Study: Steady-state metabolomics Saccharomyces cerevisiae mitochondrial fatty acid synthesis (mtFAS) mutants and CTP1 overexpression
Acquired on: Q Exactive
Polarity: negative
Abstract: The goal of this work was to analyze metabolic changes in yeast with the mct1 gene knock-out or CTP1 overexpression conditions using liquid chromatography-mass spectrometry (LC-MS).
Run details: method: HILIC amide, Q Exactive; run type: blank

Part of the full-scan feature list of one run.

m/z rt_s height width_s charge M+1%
269.079 259 1.2e6 2 - -
225.053 259 1.2e6 3 - -
161.036 259 1.2e6 3 - -
228.053 259 1.2e6 6 - -
220.063 259 1.1e6 2 - -
192.042 259 1.1e6 5 - -
243.063 259 1.1e6 5 - -
151.026 259 1.0e6 6 - -
283.095 259 1.0e6 4 - -
268.131 259 9.8e5 2 - -
255.064 259 9.2e5 3 - -
132.032 259 9.1e5 11 - -
221.068 259 8.9e5 3 - -
211.099 259 8.7e5 10 - -
212.069 259 8.4e5 8 - -
296.090 259 8.1e5 3 - -
147.020 259 8.1e5 10 - -
265.095 259 8.0e5 6 - -
112.004 259 7.9e5 4 - -
219.052 259 7.9e5 3 - -
134.047 259 9.7e5 20 - -
137.055 259 8.8e5 25 - -
93.013 260 1.0e6 6 - -
97.005 260 3.2e6 5 - -
124.015 260 2.5e6 5 - -
189.042 260 2.2e6 19 - -
114.010 260 2.0e6 3 - -
108.034 260 1.2e6 7 - -
169.040 260 8.5e5 4 - -
96.046 261 8.1e5 13 - -
106.048 262 1.2e6 7 - -
184.027 262 1.1e6 8 - -
103.018 262 1.0e6 4 - -
106.005 262 9.9e5 3 - -
255.233 263 1.6e6 4 - -
283.095 264 8.8e5 4 - -
151.099 264 1.3e6 5 - -
344.138 264 9.3e5 6 - -
307.142 264 8.6e5 14 - -
306.111 264 8.3e5 7 - -
141.021 265 3.8e6 4 - -
81.046 265 3.1e6 3 - -
145.016 266 2.4e6 2 - -
170.056 266 7.7e5 2 - -
81.046 266 3.3e6 1 - -
118.005 266 2.9e6 2 - -
144.021 266 2.6e6 4 - -
124.015 266 1.9e6 4 - -
133.016 266 1.8e6 2 - -
114.010 266 1.5e6 2 - -
209.058 266 1.2e6 7 - -
174.050 266 1.0e6 3 - -
162.051 266 7.8e5 1 - -
97.005 266 3.0e6 3 - -
92.029 266 1.0e6 2 - -
135.044 266 9.5e5 7 - -
120.061 267 1.7e6 4 - -
93.029 267 8.9e5 4 - -
106.049 267 9.7e5 6 - -
169.040 268 8.4e5 4 - -
106.046 268 2.6e6 5 - -
106.005 268 1.6e6 2 - -
124.056 268 1.2e6 6 - -
125.055 268 8.7e5 19 - -
221.104 268 7.9e5 10 - -
106.038 268 3.8e6 2 - -
92.029 268 1.1e6 3 - -
86.025 269 1.1e6 5 - -
106.030 269 7.9e5 2 - -
207.042 269 7.8e5 1 - -
253.104 270 8.4e5 14 - -
121.028 270 3.6e6 3 - -
91.033 270 1.9e6 6 - -
106.078 270 8.1e5 6 - -
132.021 270 3.9e6 3 - -
97.005 270 3.4e6 3 - -
144.044 270 3.3e6 3 - -
81.046 270 3.1e6 8 - -
124.015 270 2.3e6 2 - -
145.016 270 2.2e6 2 - -
133.016 270 1.8e6 2 - -
156.032 270 1.5e6 2 - -
103.018 270 1.3e6 2 - -
168.032 270 1.3e6 1 - -
101.000 270 1.3e6 3 - -
142.016 270 1.2e6 2 - -
122.040 270 9.9e5 5 - -
184.027 270 9.6e5 2 - -
203.069 270 8.8e5 4 - -
134.000 270 8.8e5 4 - -
133.045 270 7.9e5 4 - -
107.013 270 7.8e5 6 - -
213.053 271 1.0e6 3 - -
106.005 271 1.6e6 2 - -
113.000 271 1.3e6 2 - -
157.016 271 1.2e6 7 - -
108.034 271 1.2e6 1 - -
144.032 271 1.1e6 2 - -
210.042 271 1.0e6 3 - -
145.040 271 1.0e6 5 - -
125.000 271 9.1e5 2 - -
121.028 274 3.5e6 2 - -
106.038 274 3.4e6 2 - -
106.045 274 3.1e6 3 - -
145.016 274 1.6e6 1 - -
124.015 274 1.6e6 1 - -
103.018 274 1.1e6 2 - -
168.032 274 1.0e6 2 - -
106.038 274 3.4e6 4 - -
269.079 275 9.4e5 6 - -
332.137 275 9.0e5 8 - -
303.111 276 1.2e6 3 - -
268.131 276 8.9e5 13 - -
204.078 276 9.5e5 7 - -
103.018 276 1.8e6 2 - -
134.000 276 8.3e5 7 - -
251.069 277 1.3e6 4 - -
134.047 277 1.3e6 2 - -
321.121 277 9.0e5 3 - -
234.078 277 8.8e5 2 - -
307.106 277 7.9e5 7 - -
145.016 277 3.3e6 4 - -
142.016 277 1.8e6 4 - -
156.032 277 1.8e6 3 - -
163.026 277 1.3e6 3 - -
172.027 277 1.2e6 3 - -
157.016 277 1.1e6 5 - -
184.027 277 1.0e6 3 - -
97.005 278 3.7e6 3 - -
124.015 278 3.5e6 1 - -
102.010 278 2.8e6 3 - -
133.016 278 2.6e6 3 - -
130.029 278 1.9e6 4 - -
103.018 278 1.8e6 1 - -
136.015 278 1.8e6 9 - -
215.058 278 1.5e6 9 - -
148.015 278 1.5e6 4 - -
168.032 278 1.5e6 5 - -
105.034 278 1.4e6 2 - -
108.034 278 1.3e6 5 - -
107.013 278 1.2e6 4 - -
185.066 278 1.1e6 3 - -
121.016 278 1.1e6 3 - -
207.042 278 1.1e6 3 - -
131.013 278 1.0e6 4 - -
132.032 278 8.9e5 6 - -
330.122 278 8.3e5 5 - -
212.077 278 7.8e5 4 - -
134.047 278 9.8e5 3 - -
96.964 278 9.1e5 17 - -
114.010 279 1.7e6 5 - -
121.028 280 3.3e6 1 - -
125.000 280 8.4e5 15 - -
125.055 280 8.1e5 5 - -
332.137 280 7.8e5 14 - -
106.049 281 9.7e5 3 - -
106.047 281 1.1e6 2 - -
106.045 282 3.7e6 3 - -
145.016 282 2.3e6 1 - -
124.015 282 2.2e6 1 - -
106.046 282 2.0e6 4 - -
101.000 282 1.6e6 2 - -
106.005 282 1.5e6 3 - -
103.018 282 1.4e6 2 - -
81.046 284 3.1e6 9 - -
120.061 284 1.0e6 2 - -
106.049 284 9.0e5 3 - -
118.005 285 3.1e6 1 - -
106.037 285 2.7e6 1 - -
145.016 285 2.2e6 2 - -
133.016 285 1.9e6 1 - -
103.018 285 1.5e6 1 - -
162.042 285 1.2e6 8 - -
169.040 285 1.1e6 2 - -
144.032 285 9.0e5 3 - -
243.063 285 8.2e5 4 - -
217.109 285 7.8e5 6 - -
136.892 285 2.7e6 1 - -
112.986 285 1.8e6 2 - -
135.971 285 1.7e6 2 - -
112.004 285 8.5e5 3 - -
94.005 286 1.4e6 3 - -
134.047 286 1.0e6 2 - -
81.046 286 3.3e6 13 - -
118.045 286 1.4e6 3 - -
184.071 286 1.1e6 2 - -
183.042 287 1.1e6 2 - -
157.016 287 8.8e5 3 - -
106.045 287 3.9e6 3 - -
106.005 287 1.7e6 3 - -
103.018 287 1.4e6 2 - -
120.061 287 1.3e6 3 - -
106.030 287 8.8e5 10 - -
151.026 287 8.5e5 11 - -
134.047 287 8.8e5 4 - -
124.056 288 9.0e5 6 - -
106.038 289 4.0e6 2 - -
97.005 289 3.0e6 4 - -
120.061 289 1.6e6 3 - -
108.034 289 1.1e6 4 - -
